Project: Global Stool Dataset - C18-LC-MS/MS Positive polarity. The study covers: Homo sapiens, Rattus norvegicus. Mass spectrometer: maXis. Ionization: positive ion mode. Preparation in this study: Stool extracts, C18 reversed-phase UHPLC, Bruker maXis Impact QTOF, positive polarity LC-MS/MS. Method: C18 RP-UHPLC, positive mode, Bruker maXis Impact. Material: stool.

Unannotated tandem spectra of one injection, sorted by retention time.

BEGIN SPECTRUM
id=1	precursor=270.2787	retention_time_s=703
# ProductMz;norm. int.
95.0845;0.13
97.0646;0.15
102.0964;0.13
105.0717;0.08
111.0786;0.14
133.0705;0.11
133.8352;0.08
145.0997;0.13
149.1292;0.11
157.1017;0.09
162.1022;0.14
163.1112;0.16
173.0076;0.08
189.1650;0.11
201.1618;0.08
210.1066;0.09
258.1979;0.09
270.2776;1.00
END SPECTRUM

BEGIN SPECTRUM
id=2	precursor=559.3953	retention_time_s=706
# ProductMz;norm. int.
95.0845;0.18
135.1149;0.18
140.0684;0.17
161.1318;0.17
173.1313;0.14
185.1297;0.15
245.2250;0.37
279.1847;0.16
281.1694;0.23
309.2016;0.18
317.2054;0.14
319.1936;0.23
337.2032;0.28
337.2307;0.17
338.2151;0.14
543.4725;0.18
557.3805;0.35
559.3943;1.00
END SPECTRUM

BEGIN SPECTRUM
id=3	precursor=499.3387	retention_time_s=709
# ProductMz;norm. int.
109.0979;0.14
117.0732;0.19
119.0839;0.10
155.0132;0.16
163.1542;0.10
173.1384;0.10
195.0692;0.11
203.1815;0.20
242.1811;0.10
282.2810;0.10
289.2532;0.12
349.2924;0.14
412.3371;0.10
447.2248;0.10
477.0037;0.13
497.3670;0.11
497.4653;0.12
499.3386;1.00
END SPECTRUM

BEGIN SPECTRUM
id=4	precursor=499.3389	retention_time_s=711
# ProductMz;norm. int.
145.0983;0.21
159.1178;0.24
163.8379;0.13
189.1638;0.11
199.1491;0.13
202.1732;0.12
207.1809;0.12
215.1761;0.15
217.1996;0.16
249.1943;0.12
280.2376;0.12
301.2238;0.11
343.1563;0.11
465.3620;0.12
479.3293;0.12
487.8178;0.11
497.3635;0.12
499.3383;1.00
END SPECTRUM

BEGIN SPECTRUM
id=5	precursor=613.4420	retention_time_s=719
# ProductMz;norm. int.
100.8883;0.13
163.0957;0.12
163.1478;0.16
165.1583;0.15
167.0347;0.12
197.1260;0.12
235.1243;0.17
247.2428;0.19
249.2537;0.13
265.2553;0.18
309.2698;0.14
311.2923;0.17
485.2962;0.14
556.4603;0.14
610.4168;0.15
610.4905;0.12
611.4232;0.25
613.4454;1.00
END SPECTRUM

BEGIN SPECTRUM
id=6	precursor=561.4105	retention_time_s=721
# ProductMz;norm. int.
52.9474;0.10
140.0684;0.09
185.1297;0.09
210.1612;0.09
292.2255;0.10
304.2566;0.09
307.1848;0.14
309.1974;0.14
309.2332;0.10
311.2178;0.12
337.2402;0.22
338.2765;0.09
371.2170;0.10
389.2586;0.10
452.3381;0.10
475.4245;0.09
559.3942;0.48
561.4092;1.00
END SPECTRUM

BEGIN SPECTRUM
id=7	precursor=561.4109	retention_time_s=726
# ProductMz;norm. int.
109.1003;0.14
111.1187;0.16
135.1190;0.13
189.1643;0.13
197.1923;0.23
217.0491;0.13
236.2446;0.15
279.2267;0.13
281.1812;0.14
309.2113;0.18
311.2306;0.20
337.2279;0.31
391.6704;0.16
404.2039;0.13
464.3898;0.15
558.3987;0.18
559.3990;0.66
561.4095;1.00
END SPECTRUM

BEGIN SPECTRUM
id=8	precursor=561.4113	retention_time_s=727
# ProductMz;norm. int.
186.8809;0.16
193.0283;0.13
200.1472;0.13
212.1484;0.13
289.1787;0.13
303.1724;0.12
309.2034;0.15
311.2124;0.18
337.2398;0.27
339.2440;0.16
365.2780;0.12
431.3192;0.13
453.2302;0.13
526.3951;0.15
559.3008;0.18
559.3973;0.43
559.4679;0.14
561.4119;1.00
END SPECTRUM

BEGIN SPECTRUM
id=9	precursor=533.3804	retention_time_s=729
# ProductMz;norm. int.
108.0840;0.12
109.1010;0.12
145.0980;0.15
161.1306;0.13
213.0874;0.13
247.1648;0.15
251.2377;0.12
281.1708;0.26
283.1886;0.24
309.1862;0.18
311.2164;0.39
359.2977;0.12
392.3430;0.13
395.1078;0.12
502.7867;0.12
531.3758;0.25
531.4359;0.14
533.3777;1.00
END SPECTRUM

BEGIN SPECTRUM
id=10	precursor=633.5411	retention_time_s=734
# ProductMz;norm. int.
95.0884;0.14
140.0682;0.23
144.0609;0.12
177.1102;0.13
195.1552;0.13
278.0688;0.13
319.2239;0.14
322.2784;0.14
323.2569;0.48
324.2633;0.18
327.1532;0.13
353.2251;0.21
541.4696;0.14
543.4755;0.12
601.3558;0.15
631.4578;0.16
631.4998;0.12
633.5413;1.00
END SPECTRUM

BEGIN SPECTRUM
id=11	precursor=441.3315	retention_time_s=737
# ProductMz;norm. int.
123.0800;0.22
151.0731;0.26
158.0327;0.96
160.0477;0.27
161.1344;0.24
165.0911;0.54
173.0965;0.19
179.1769;0.20
189.0283;0.19
195.1329;0.19
211.1450;0.20
305.2799;0.28
347.0705;0.19
368.7205;0.19
380.7989;0.23
399.1882;0.21
425.8750;0.21
441.3267;1.00
END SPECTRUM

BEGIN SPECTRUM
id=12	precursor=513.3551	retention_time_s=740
# ProductMz;norm. int.
95.0837;0.06
103.0723;0.07
133.1008;0.05
137.1311;0.11
149.1340;0.07
177.1658;0.06
189.1636;0.06
197.0836;0.06
234.1291;0.11
239.2358;0.23
247.1337;0.05
257.2465;0.49
258.2480;0.12
262.1547;0.08
275.2545;0.11
390.3413;0.05
511.3369;0.10
513.3539;1.00
END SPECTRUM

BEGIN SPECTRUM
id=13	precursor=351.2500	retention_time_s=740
# ProductMz;norm. int.
75.8997;0.62
87.9419;0.73
109.0305;0.51
135.1121;0.51
148.0882;0.82
149.0952;0.85
157.0876;0.57
171.0782;0.56
172.1145;0.57
175.1502;0.50
179.1433;1.00
183.0638;0.63
185.0134;0.52
290.2580;0.96
305.2372;0.51
312.1711;0.50
331.2249;0.59
349.1860;0.60
END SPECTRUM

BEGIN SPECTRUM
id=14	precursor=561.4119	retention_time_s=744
# ProductMz;norm. int.
245.1462;0.04
275.2044;0.04
281.1713;0.06
282.1738;0.04
283.1877;0.05
293.2065;0.04
309.2012;0.10
311.2169;0.06
335.2167;0.03
337.2337;0.34
339.2425;0.05
459.3407;0.03
541.4120;0.04
543.3934;0.04
558.3972;0.03
559.1313;0.16
559.3958;0.30
561.4106;1.00
END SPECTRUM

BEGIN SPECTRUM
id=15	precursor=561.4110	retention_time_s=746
# ProductMz;norm. int.
175.1476;0.04
177.1288;0.04
195.9252;0.05
247.1646;0.05
269.2305;0.04
279.1558;0.05
281.1725;0.10
291.1990;0.05
309.2032;0.09
311.2147;0.06
337.2363;0.11
338.2417;0.05
339.2497;0.22
340.2521;0.06
379.2182;0.04
559.1287;0.17
559.3929;0.31
561.4120;1.00
END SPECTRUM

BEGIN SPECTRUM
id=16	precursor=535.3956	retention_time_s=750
# ProductMz;norm. int.
107.0842;0.14
175.1093;0.14
201.1626;0.14
205.1886;0.12
281.1719;0.15
283.1871;1.00
284.1895;0.13
311.2159;0.67
341.0168;0.14
342.1593;0.13
463.2839;0.13
489.3774;0.17
507.2718;0.16
508.2958;0.14
509.2878;0.13
533.3806;0.22
533.4216;0.13
535.3990;0.54
END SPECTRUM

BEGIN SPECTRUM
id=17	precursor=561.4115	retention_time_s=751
# ProductMz;norm. int.
140.0663;0.06
152.0759;0.04
247.1733;0.05
265.2500;0.05
281.1725;0.06
283.1911;0.04
305.1346;0.05
309.2037;0.09
311.2196;0.21
337.2342;0.14
338.2373;0.04
339.2501;0.06
340.2596;0.04
430.3293;0.04
541.3745;0.05
558.4554;0.05
559.3947;0.15
561.4101;1.00
END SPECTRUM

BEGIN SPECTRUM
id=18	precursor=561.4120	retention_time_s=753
# ProductMz;norm. int.
86.0564;0.07
159.1181;0.09
172.9554;0.07
182.1587;0.07
277.2045;0.07
281.1742;0.14
283.1850;0.07
284.1861;0.08
309.2016;0.31
311.2231;0.12
311.2887;0.08
335.2151;0.10
337.2342;0.22
339.2545;0.09
471.3032;0.08
559.4016;0.28
559.4679;0.08
561.4100;1.00
END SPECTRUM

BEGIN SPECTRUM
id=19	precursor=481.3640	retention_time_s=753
# ProductMz;norm. int.
111.1139;0.11
134.1044;0.12
163.1493;0.12
174.0052;0.12
230.0592;0.10
230.1256;0.12
241.0130;0.10
274.1813;0.11
315.2410;0.12
377.1849;0.13
379.0441;0.11
409.0458;0.12
424.8258;0.12
454.3233;0.14
479.2030;0.11
479.3099;0.15
479.3484;0.14
481.3638;1.00
END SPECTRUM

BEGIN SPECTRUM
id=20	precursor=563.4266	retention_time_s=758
# ProductMz;norm. int.
173.1279;0.16
205.1288;0.13
247.1675;0.16
247.2400;0.15
265.2511;0.14
275.1922;0.14
281.1679;0.23
283.1865;0.18
288.1758;0.14
311.2167;0.63
312.2243;0.18
323.2819;0.12
339.2505;0.73
340.2506;0.20
449.3163;0.15
451.3410;0.12
561.4108;0.86
563.4213;1.00
END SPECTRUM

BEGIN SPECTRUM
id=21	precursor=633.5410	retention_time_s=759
# ProductMz;norm. int.
123.1241;0.04
135.1121;0.05
140.0674;0.06
161.1379;0.04
215.0390;0.04
223.7624;0.04
229.0247;0.04
267.0919;0.04
301.1419;0.04
305.2456;0.06
307.1935;0.04
323.2553;0.33
324.2555;0.08
326.2981;0.05
333.2764;0.05
631.2145;0.04
631.4683;0.14
633.5407;1.00
END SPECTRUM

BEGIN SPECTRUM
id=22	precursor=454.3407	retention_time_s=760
# ProductMz;norm. int.
131.0899;0.08
145.1029;0.08
149.1170;0.08
172.0493;0.13
172.0780;0.10
175.0002;0.08
185.0107;0.12
191.9858;0.08
215.0156;0.09
229.1953;0.08
272.1603;0.08
290.7390;0.08
305.2833;0.23
306.2779;0.13
325.1751;0.11
343.2741;0.09
395.2424;0.08
454.3399;1.00
END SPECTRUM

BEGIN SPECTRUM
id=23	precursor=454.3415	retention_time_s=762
# ProductMz;norm. int.
105.0391;0.10
140.0642;0.10
141.9904;0.10
149.0224;0.12
151.0802;0.16
165.0206;0.09
165.1201;0.10
169.1107;0.10
172.0516;0.32
187.1529;0.09
215.1848;0.10
231.1870;0.11
261.2346;0.11
299.1607;0.10
300.9995;0.09
318.2020;0.12
327.2324;0.12
454.3384;1.00
END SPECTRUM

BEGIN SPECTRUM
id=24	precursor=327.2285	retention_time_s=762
# ProductMz;norm. int.
91.0502;0.08
121.1003;0.07
124.0871;0.10
133.0957;0.07
140.0678;0.08
148.0993;0.07
163.1466;0.08
165.1113;0.08
175.1450;0.07
182.1104;0.07
202.0544;0.08
210.8853;0.07
230.1406;0.08
283.3206;0.07
284.2975;0.07
305.9164;0.08
325.2144;0.17
327.2278;1.00
END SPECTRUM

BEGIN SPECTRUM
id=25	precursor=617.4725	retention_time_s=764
# ProductMz;norm. int.
126.0930;0.14
319.2248;0.53
320.2250;0.21
321.2415;0.26
322.2440;0.16
337.2298;0.19
413.9736;0.16
415.9758;0.14
455.9838;0.18
540.0079;0.34
558.0204;0.17
597.4540;0.21
599.4668;0.19
600.4612;0.21
601.5009;0.24
614.4472;0.38
615.4571;0.77
617.4709;1.00
END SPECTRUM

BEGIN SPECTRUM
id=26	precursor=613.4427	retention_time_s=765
# ProductMz;norm. int.
95.0846;0.15
113.0689;0.10
135.1183;0.13
137.1268;0.12
147.1165;0.16
153.1262;0.12
191.1798;0.13
235.1300;0.12
247.2427;0.19
265.2509;0.29
266.2534;0.10
279.1771;0.10
319.2247;0.23
333.2040;0.32
334.2048;0.10
597.4509;0.13
611.4233;0.24
613.4460;1.00
END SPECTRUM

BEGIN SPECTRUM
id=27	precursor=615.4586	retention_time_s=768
# ProductMz;norm. int.
135.1202;0.09
156.0456;0.09
163.1466;0.11
175.1461;0.10
180.1015;0.10
192.0454;0.10
195.1766;0.09
237.2203;0.09
247.2394;0.12
308.2607;0.13
319.2172;0.12
323.1962;0.12
337.2451;0.11
597.4366;0.12
612.4286;0.11
613.4390;0.82
613.5213;0.10
615.4553;1.00
END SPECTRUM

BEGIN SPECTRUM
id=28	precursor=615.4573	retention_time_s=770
# ProductMz;norm. int.
121.0989;0.08
155.1419;0.12
168.1479;0.08
247.2414;0.10
279.2360;0.13
315.1812;0.08
333.1998;0.08
335.2382;0.08
338.2440;0.12
339.2462;0.08
401.3001;0.10
509.1409;0.08
597.4589;0.07
598.4560;0.08
599.4733;0.08
612.4199;0.08
613.4409;0.52
615.4576;1.00
END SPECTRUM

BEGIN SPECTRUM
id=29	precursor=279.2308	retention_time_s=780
# ProductMz;norm. int.
109.0659;0.10
121.0285;0.19
133.1004;0.18
149.0231;1.00
149.1657;0.11
150.0363;0.11
151.0287;0.11
151.0531;0.14
163.1137;0.13
190.0739;0.10
198.1630;0.10
202.0772;0.10
204.0827;0.11
218.1138;0.11
219.1158;0.17
221.1268;0.11
234.1247;0.14
263.1629;0.10
END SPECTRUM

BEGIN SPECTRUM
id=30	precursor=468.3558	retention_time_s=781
# ProductMz;norm. int.
64.0229;0.06
133.0064;0.05
137.1343;0.04
140.0662;0.04
158.1158;0.05
167.0980;0.05
177.0575;0.05
186.0641;0.22
187.0034;0.04
187.0714;0.04
187.1176;0.04
192.0494;0.04
205.0777;0.05
215.0363;0.04
273.1160;0.04
304.1183;0.05
305.2798;0.15
468.3553;1.00
END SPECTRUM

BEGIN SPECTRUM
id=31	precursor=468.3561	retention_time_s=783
# ProductMz;norm. int.
124.9840;0.05
133.1038;0.05
140.0715;0.07
148.0876;0.05
151.0800;0.04
158.9944;0.05
186.0659;0.18
290.8175;0.05
305.2812;0.14
319.1143;0.05
326.1118;0.04
337.1499;0.05
339.2135;0.04
347.1414;0.05
465.3582;0.06
466.3800;0.05
466.5475;0.05
468.3567;1.00
END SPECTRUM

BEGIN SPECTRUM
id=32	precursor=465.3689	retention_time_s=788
# ProductMz;norm. int.
165.0882;1.00
176.9844;0.22
186.0633;0.56
187.0707;0.24
189.0051;0.45
195.0646;0.26
227.0661;0.30
237.1182;0.22
305.2757;0.62
308.7248;0.23
341.1920;0.28
343.2015;0.21
359.2110;0.29
373.3228;0.20
401.2483;0.21
463.3059;0.29
463.3362;0.30
465.3672;0.65
END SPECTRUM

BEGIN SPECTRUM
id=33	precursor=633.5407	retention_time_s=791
# ProductMz;norm. int.
149.0443;0.02
223.0651;0.03
225.0369;0.03
250.1144;0.03
268.1813;0.03
268.9957;0.03
299.1385;0.05
301.1560;0.05
323.2551;0.27
324.2555;0.06
335.1472;0.03
353.2405;0.03
356.0710;0.03
357.0663;0.03
630.4794;0.02
631.4474;0.04
631.5091;0.04
633.5417;1.00
END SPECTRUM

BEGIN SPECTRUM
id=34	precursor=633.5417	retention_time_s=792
# ProductMz;norm. int.
135.1191;0.03
225.0407;0.02
273.3426;0.02
299.1385;0.06
301.1564;0.03
307.1902;0.02
307.2668;0.02
323.2550;0.26
324.2594;0.06
333.2726;0.02
351.2268;0.03
353.1580;0.02
357.0725;0.02
480.3393;0.02
494.4908;0.02
631.4751;0.05
631.5516;0.02
633.5401;1.00
END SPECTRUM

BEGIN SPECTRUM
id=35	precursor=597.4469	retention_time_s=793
# ProductMz;norm. int.
147.1181;0.08
149.0889;0.08
166.0966;0.09
180.1000;0.12
189.1240;0.12
245.2230;0.08
259.1978;0.12
263.2340;0.10
273.1443;0.09
279.2336;0.08
316.1986;0.11
318.2137;0.24
345.1815;0.11
447.3752;0.10
470.2665;0.14
595.3459;0.14
595.4319;0.70
597.4479;1.00
END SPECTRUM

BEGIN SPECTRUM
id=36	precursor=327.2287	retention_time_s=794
# ProductMz;norm. int.
108.1068;0.09
116.0709;0.07
121.1033;0.08
139.1061;0.08
142.0828;0.07
168.0577;0.07
182.1023;0.08
189.0011;0.08
194.1903;0.09
214.8788;0.07
215.8910;0.07
233.9010;0.11
256.2625;0.19
285.2811;0.13
286.2821;0.12
291.0952;0.07
325.2117;0.15
327.2293;1.00
END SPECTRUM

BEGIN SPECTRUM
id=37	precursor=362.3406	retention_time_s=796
# ProductMz;norm. int.
96.0445;0.07
107.0862;0.07
109.0983;0.10
110.0616;0.07
115.9639;0.06
121.0990;0.06
123.1131;0.07
140.1076;0.06
142.1231;0.06
142.1444;0.07
147.0803;0.06
150.0871;0.06
152.1066;0.10
162.0870;0.08
197.1290;0.07
249.1095;0.06
343.3038;0.06
362.3397;1.00
END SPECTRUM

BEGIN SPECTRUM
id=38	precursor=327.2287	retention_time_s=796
# ProductMz;norm. int.
95.0846;0.09
115.9639;0.08
116.1116;0.09
124.0949;0.10
144.0872;0.09
153.1244;0.08
183.1150;0.09
203.1437;0.09
210.1268;0.09
215.8872;0.11
220.8965;0.09
245.8855;0.09
256.2581;0.11
265.2495;0.12
285.2788;0.16
303.2902;0.09
325.2114;0.12
327.2292;1.00
END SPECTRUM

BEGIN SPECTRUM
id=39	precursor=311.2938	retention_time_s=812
# ProductMz;norm. int.
114.0582;0.66
121.0334;0.57
121.0982;1.00
126.0506;0.60
131.0877;0.63
138.0414;0.72
139.0030;0.57
156.1325;0.61
163.1491;0.55
166.0999;0.65
167.9856;0.61
170.1022;0.59
194.8638;0.54
226.1087;0.61
255.1441;0.57
267.1797;0.73
284.2549;0.58
309.1373;0.55
END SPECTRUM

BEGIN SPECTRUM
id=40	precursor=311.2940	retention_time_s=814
# ProductMz;norm. int.
109.1003;0.61
124.1143;0.61
130.1245;0.63
136.9530;0.60
149.1350;1.00
163.1474;0.77
166.0999;0.66
174.9846;0.68
186.0899;0.68
201.0104;0.65
201.1570;0.63
214.1743;0.65
219.2128;0.66
227.1501;0.61
239.1837;0.99
252.1841;0.63
256.2612;0.68
273.1291;0.63
END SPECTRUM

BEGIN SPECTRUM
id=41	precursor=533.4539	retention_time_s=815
# ProductMz;norm. int.
96.0484;0.06
141.1131;0.05
195.0970;0.05
201.0415;0.05
215.1266;0.06
236.0432;0.05
242.1379;0.05
254.1039;0.06
270.9555;0.06
286.2962;0.06
332.0831;0.05
333.2705;0.19
336.7999;0.06
369.1446;0.06
381.8012;0.07
391.3088;0.06
531.3830;0.10
533.4523;1.00
END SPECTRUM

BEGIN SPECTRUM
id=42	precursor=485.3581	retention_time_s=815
# ProductMz;norm. int.
105.0657;0.09
136.0867;0.09
154.9946;0.10
170.0841;0.10
176.9226;0.09
201.1317;0.10
215.0625;0.10
232.7777;0.09
253.1573;0.10
266.1181;0.09
292.1103;0.09
351.2504;0.09
354.2770;0.11
369.1637;0.10
396.2552;0.09
442.3705;0.12
444.2999;0.09
485.3600;1.00
END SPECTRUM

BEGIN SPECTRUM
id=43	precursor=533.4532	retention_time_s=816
# ProductMz;norm. int.
131.0878;0.06
140.0643;0.06
171.0498;0.06
243.7459;0.06
261.1707;0.06
274.9620;0.06
333.2765;0.17
334.2775;0.14
362.3099;0.06
363.7893;0.07
381.8062;0.06
395.1481;0.07
441.3469;0.06
449.7930;0.06
471.7985;0.06
530.4532;0.07
531.3835;0.14
533.4532;1.00
END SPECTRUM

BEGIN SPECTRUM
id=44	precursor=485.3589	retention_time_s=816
# ProductMz;norm. int.
119.0863;0.06
139.0710;0.06
152.1496;0.06
155.0342;0.07
162.1251;0.05
180.1042;0.06
181.1060;0.07
181.1488;0.06
189.2117;0.05
212.2269;0.07
237.0888;0.05
301.1480;0.06
335.9156;0.07
382.2553;0.05
383.1964;0.06
430.6678;0.06
482.5672;0.09
485.3595;1.00
END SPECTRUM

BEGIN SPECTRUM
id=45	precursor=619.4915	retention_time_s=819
# ProductMz;norm. int.
247.9322;0.13
282.2813;0.15
289.9410;0.26
291.9328;0.29
331.9510;0.16
337.2339;0.13
339.2520;0.31
351.9589;0.20
393.9662;0.26
415.9767;0.17
455.9857;0.38
475.9902;0.26
477.9892;0.37
540.0048;1.00
558.0131;0.38
617.4147;0.14
617.4771;0.52
619.4882;0.34
END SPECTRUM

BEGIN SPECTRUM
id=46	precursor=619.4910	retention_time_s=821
# ProductMz;norm. int.
264.2626;0.14
269.9333;0.11
270.9377;0.13
289.9394;0.15
311.9518;0.14
331.9517;0.24
337.2324;0.13
339.2475;0.51
393.9707;0.21
415.9713;0.15
455.9880;0.13
475.9926;0.21
477.9859;0.38
540.0049;1.00
541.0071;0.10
558.0160;0.20
617.4767;0.44
619.4862;0.69
END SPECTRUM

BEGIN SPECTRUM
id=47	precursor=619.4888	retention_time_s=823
# ProductMz;norm. int.
315.1607;0.09
329.9525;0.15
337.2336;0.12
338.2337;0.10
339.2521;0.25
391.9718;0.11
393.9683;0.15
413.9775;0.16
416.8134;0.08
455.9831;0.14
457.9845;0.09
475.9886;0.22
477.9903;0.22
494.0010;0.08
540.0034;1.00
558.0151;0.35
617.4708;0.21
619.4915;0.35
END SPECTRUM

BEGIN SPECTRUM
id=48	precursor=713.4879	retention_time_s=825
# ProductMz;norm. int.
121.0990;0.17
137.1368;0.13
163.1440;0.13
166.0887;0.14
191.1084;0.13
255.0584;0.15
265.1626;0.11
306.2805;0.12
374.3143;0.12
414.2989;0.12
432.3518;0.13
587.3959;0.16
588.4030;1.00
589.2510;0.11
589.4108;0.41
590.4166;0.13
711.4403;0.11
713.4912;0.51
END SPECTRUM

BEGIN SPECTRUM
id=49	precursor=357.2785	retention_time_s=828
# ProductMz;norm. int.
109.1011;0.19
123.1241;0.11
147.1164;0.18
149.1347;0.12
157.0154;0.11
169.1067;0.13
176.9939;0.13
190.8968;0.14
205.1544;0.11
222.2249;0.11
247.1713;0.11
261.1962;0.13
265.2489;0.12
275.2288;0.11
285.2960;0.15
354.3683;0.28
355.2750;0.14
355.3748;1.00
END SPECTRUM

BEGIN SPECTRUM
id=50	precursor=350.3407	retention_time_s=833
# ProductMz;norm. int.
107.0243;0.07
107.0903;0.07
109.1014;0.07
125.0994;0.07
132.0955;0.07
152.0759;0.09
169.0099;0.08
193.9740;0.08
195.0719;0.06
200.1264;0.08
214.0811;0.06
231.1791;0.06
237.0917;0.06
238.0721;0.06
241.2074;0.07
242.0882;0.06
303.3698;0.07
350.3402;1.00
END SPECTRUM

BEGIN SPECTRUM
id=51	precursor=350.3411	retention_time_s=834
# ProductMz;norm. int.
107.0862;0.08
133.1003;0.07
140.1022;0.08
153.0014;0.07
161.0006;0.08
174.9819;0.09
177.1446;0.07
179.1423;0.09
189.0010;0.07
189.1349;0.08
199.0256;0.08
201.1230;0.07
248.2098;0.09
253.0717;0.07
288.2365;0.07
321.1446;0.07
331.3334;0.08
350.3425;1.00
END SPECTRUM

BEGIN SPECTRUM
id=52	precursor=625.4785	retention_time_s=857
# ProductMz;norm. int.
139.0381;0.06
179.1052;0.05
229.9538;0.05
271.0307;0.05
287.9735;0.06
289.9401;0.06
331.9613;0.07
373.9838;0.07
393.9756;0.06
477.9859;0.05
540.0005;0.16
541.0051;0.09
622.0270;1.00
622.4520;0.05
623.0305;0.33
623.1081;0.06
623.3743;0.19
625.4794;0.22
END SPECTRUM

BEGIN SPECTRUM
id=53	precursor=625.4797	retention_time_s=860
# ProductMz;norm. int.
157.0379;0.05
192.0164;0.05
320.2285;0.05
391.9743;0.06
413.9702;0.05
455.9767;0.06
457.3181;0.05
475.9904;0.05
477.9871;0.06
478.9966;0.12
540.0061;0.09
558.0178;0.11
622.0264;1.00
622.8016;0.06
623.0321;0.24
623.3768;0.20
623.4582;0.05
625.4797;0.21
END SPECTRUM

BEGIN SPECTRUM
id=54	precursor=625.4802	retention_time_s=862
# ProductMz;norm. int.
116.1460;0.06
212.9166;0.06
214.1481;0.06
333.9459;0.07
393.9761;0.09
457.3153;0.06
475.9919;0.06
477.9913;0.06
540.0069;0.11
541.0134;0.09
558.0134;0.11
559.0316;0.08
622.0289;1.00
623.0327;0.38
623.3754;0.26
623.4670;0.10
623.5126;0.07
625.4753;0.21
END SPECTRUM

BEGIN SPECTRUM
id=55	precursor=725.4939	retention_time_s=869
# ProductMz;norm. int.
117.0926;0.31
175.1319;0.28
313.6977;0.19
321.6651;0.17
389.2493;0.27
409.7661;0.25
435.9514;0.20
438.2866;0.20
447.2936;0.19
467.8094;0.41
496.3275;0.29
505.3428;0.17
509.3563;0.17
583.3792;0.21
621.4164;0.18
679.4575;0.23
723.4718;0.17
725.4968;1.00
END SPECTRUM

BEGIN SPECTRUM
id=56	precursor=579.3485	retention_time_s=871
# ProductMz;norm. int.
123.1176;0.06
126.9650;0.07
145.0623;0.06
153.1613;0.06
159.1118;0.06
164.9201;0.10
206.0809;0.07
233.2297;0.09
245.2376;0.08
273.1849;0.07
330.2021;0.07
335.2964;0.07
336.3054;0.06
375.3188;0.08
494.3060;0.06
559.9360;0.06
562.4788;0.10
579.3489;1.00
END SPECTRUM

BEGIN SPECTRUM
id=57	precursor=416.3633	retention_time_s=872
# ProductMz;norm. int.
73.0726;0.14
150.0653;0.21
151.0748;1.00
151.8946;0.14
162.0694;0.14
172.1173;0.15
173.0993;0.16
177.0856;0.19
191.1037;0.39
192.1044;0.22
200.9963;0.14
205.1232;0.21
211.0961;0.16
223.0435;0.15
234.7957;0.17
369.1636;0.14
414.3699;0.19
416.3595;0.31
END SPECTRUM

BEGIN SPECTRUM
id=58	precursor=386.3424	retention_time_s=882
# ProductMz;norm. int.
120.0863;0.12
125.8990;0.12
126.1266;0.11
145.0984;0.11
149.0226;0.11
149.1391;0.12
158.9703;0.10
158.9885;0.10
168.9791;0.11
179.1001;0.10
237.0859;0.10
242.1319;0.09
276.1104;0.10
278.3477;0.12
345.2257;0.12
354.1876;0.10
384.3141;0.12
386.3414;1.00
END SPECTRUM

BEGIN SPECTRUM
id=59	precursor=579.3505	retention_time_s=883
# ProductMz;norm. int.
142.9396;0.09
163.1112;0.07
164.9242;0.15
199.1213;0.09
250.2500;0.06
295.1658;0.08
332.1486;0.07
347.1489;0.07
385.3319;0.07
463.3930;0.07
487.0415;0.06
494.1607;0.07
527.4957;0.07
537.4489;0.06
557.4700;0.08
577.0309;0.07
577.4655;0.12
579.3477;1.00
END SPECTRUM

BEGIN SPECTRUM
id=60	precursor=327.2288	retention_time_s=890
# ProductMz;norm. int.
98.9606;0.16
116.9699;0.08
133.9733;0.11
158.1083;0.08
192.8710;0.20
210.8801;0.15
215.8878;0.09
216.8970;0.12
217.8827;0.15
222.8648;0.15
227.1179;0.09
233.8984;0.20
235.9012;0.14
238.8816;0.09
243.8815;0.09
245.8788;0.07
325.2148;0.08
327.2295;1.00
END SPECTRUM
